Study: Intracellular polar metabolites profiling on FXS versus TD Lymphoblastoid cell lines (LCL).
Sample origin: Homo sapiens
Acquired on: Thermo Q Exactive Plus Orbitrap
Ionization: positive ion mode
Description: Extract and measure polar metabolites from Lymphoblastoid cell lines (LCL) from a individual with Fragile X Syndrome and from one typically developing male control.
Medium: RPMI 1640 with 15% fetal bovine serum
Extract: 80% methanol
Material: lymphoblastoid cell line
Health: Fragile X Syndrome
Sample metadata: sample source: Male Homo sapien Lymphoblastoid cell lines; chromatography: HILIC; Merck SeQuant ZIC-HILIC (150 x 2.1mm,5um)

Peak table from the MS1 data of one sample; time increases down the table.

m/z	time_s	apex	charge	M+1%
582.210	522	3.9e5	-	-
166.026	522	2.7e5	-	-
185.292	522	2.4e5	-	-
401.139	522	1.6e5	-	-
183.992	524	4.1e5	-	-
572.186	524	2.6e5	-	-
182.866	524	2.4e5	-	-
297.588	524	2.3e5	-	-
286.591	524	1.8e5	-	-
469.656	524	1.6e5	-	-
183.468	524	1.0e5	-	-
183.995	525	3.4e5	-	-
284.032	525	9.3e4	-	-
162.076	527	3.8e5	-	-
159.076	527	3.4e5	-	-
578.227	527	2.6e5	-	-
265.080	527	1.3e5	-	-
88.040	528	2.8e5	-	-
308.579	528	1.1e5	-	-
583.213	528	9.7e4	-	-
560.079	530	1.2e5	-	-
157.061	530	9.2e4	-	-
74.024	530	7.7e4	-	-
112.112	530	4.8e4	-	-
178.009	531	9.9e4	-	-
339.080	531	9.2e4	-	-
116.034	531	7.1e4	-	-
119.090	531	5.6e4	-	-
438.379	531	5.1e4	-	-
270.148	531	4.7e4	-	-
417.143	532	1.1e5	-	-
361.074	532	1.0e5	-	-
250.051	534	2.2e5	-	-
184.097	534	1.4e5	-	-
336.140	534	9.9e4	-	-
611.102	534	8.8e4	-	-
358.122	534	6.9e4	-	-
576.193	534	5.7e4	-	-
184.038	534	5.6e4	-	-
310.095	534	4.2e4	-	-
125.038	535	1.3e5	-	-
161.128	535	7.4e4	-	-
633.084	535	4.7e4	-	-
218.211	535	4.1e4	-	-
234.077	537	2.9e5	-	-
450.018	537	1.6e5	-	-
97.992	537	1.0e5	-	-
228.037	537	7.4e4	-	-
491.032	537	6.9e4	-	-
244.165	537	6.1e4	-	-
472.000	537	4.6e4	-	-
166.064	538	1.2e5	-	-
168.069	538	1.1e5	-	-
202.107	538	3.9e4	-	-
146.027	538	3.3e4	-	-
137.065	538	2.9e4	-	-
192.032	540	1.4e5	-	-
428.275	540	9.8e4	-	-
157.080	540	8.0e4	-	-
302.063	540	5.6e4	-	-
105.074	540	4.0e4	-	-
357.122	540	3.5e4	-	-
482.405	540	3.5e4	-	-
134.081	540	3.3e4	-	-
188.005	540	3.2e4	-	-
211.133	540	2.7e4	-	-
126.103	540	2.6e4	-	-
162.091	540	2.4e4	-	-
184.066	541	2.8e5	-	-
351.096	541	1.3e5	-	-
489.114	541	9.2e4	-	-
284.053	541	8.0e4	-	-
791.154	541	4.3e4	-	-
315.058	541	3.8e4	-	-
141.066	541	3.8e4	-	-
101.060	541	3.5e4	-	-
289.162	543	2.2e5	-	-
245.136	543	2.0e5	-	-
305.136	543	7.6e4	-	-
205.082	543	7.1e4	-	-
261.110	543	5.0e4	-	-
252.144	543	3.9e4	-	-
105.070	543	3.3e4	-	-
348.070	543	3.2e4	-	-
122.097	543	2.9e4	-	-
223.180	543	2.7e4	-	-
174.087	543	2.7e4	-	-
198.112	543	2.3e4	-	-
120.102	544	4.0e5	-	-
215.154	544	1.5e5	-	-
268.212	544	1.2e5	-	-
203.175	544	7.9e4	-	-
104.104	544	6.9e4	-	-
147.055	544	4.5e4	-	-
71.074	544	4.5e4	-	-
97.029	544	3.6e4	-	-
176.143	544	2.3e4	-	-
245.113	545	3.7e5	1	13
630.072	545	3.4e5	1	19
422.035	545	3.2e5	-	-
